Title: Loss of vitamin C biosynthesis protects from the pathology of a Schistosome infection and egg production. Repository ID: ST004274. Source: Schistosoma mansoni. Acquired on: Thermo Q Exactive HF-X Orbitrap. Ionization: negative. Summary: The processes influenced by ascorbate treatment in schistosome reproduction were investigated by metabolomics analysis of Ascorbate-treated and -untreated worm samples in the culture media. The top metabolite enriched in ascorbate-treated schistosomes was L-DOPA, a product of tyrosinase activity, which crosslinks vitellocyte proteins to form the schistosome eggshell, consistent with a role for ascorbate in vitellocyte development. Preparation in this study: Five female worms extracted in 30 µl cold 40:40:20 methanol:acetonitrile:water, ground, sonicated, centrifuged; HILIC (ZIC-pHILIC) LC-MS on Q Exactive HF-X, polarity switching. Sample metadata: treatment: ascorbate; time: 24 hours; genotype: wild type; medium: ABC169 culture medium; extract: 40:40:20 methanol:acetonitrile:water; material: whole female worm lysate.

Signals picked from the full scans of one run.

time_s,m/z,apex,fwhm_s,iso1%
80,114.056,5.9e5,42,-
82,169.098,1.1e6,10,-
82,233.105,5.8e5,9,-
82,142.051,3.3e5,47,-
82,353.343,2.5e5,17,-
83,102.056,1.2e6,18,-
83,124.040,4.9e5,16,-
83,126.996,3.3e5,20,-
83,339.135,3.3e5,6,-
83,86.025,2.9e5,8,-
83,247.119,2.0e5,11,-
83,201.024,1.9e5,9,-
83,272.231,1.7e5,14,-
85,135.048,1.1e6,14,-
85,865.579,2.7e5,19,-
85,101.042,2.3e5,9,-
85,169.051,2.2e5,26,-
85,176.039,2.2e5,22,-
85,156.067,1.9e5,9,-
86,135.016,2.0e6,8,8
86,88.040,5.9e5,41,-
86,892.608,3.9e5,16,-
86,193.052,3.8e5,7,-
86,254.080,3.3e5,3,-
86,146.082,3.0e5,10,-
86,144.045,2.9e5,17,-
86,96.009,2.8e5,30,-
86,200.039,2.7e5,6,-
86,277.145,2.5e5,5,-
86,473.282,2.5e5,9,-
86,446.190,2.4e5,11,-
86,315.120,2.2e5,8,-
86,253.131,2.1e5,14,-
86,285.135,2.1e5,10,-
86,415.183,1.8e5,9,-
86,240.132,1.8e5,9,-
86,255.213,1.6e5,17,-
87,113.024,8.9e5,12,-
87,255.245,2.2e5,10,-
87,132.038,2.2e5,14,-
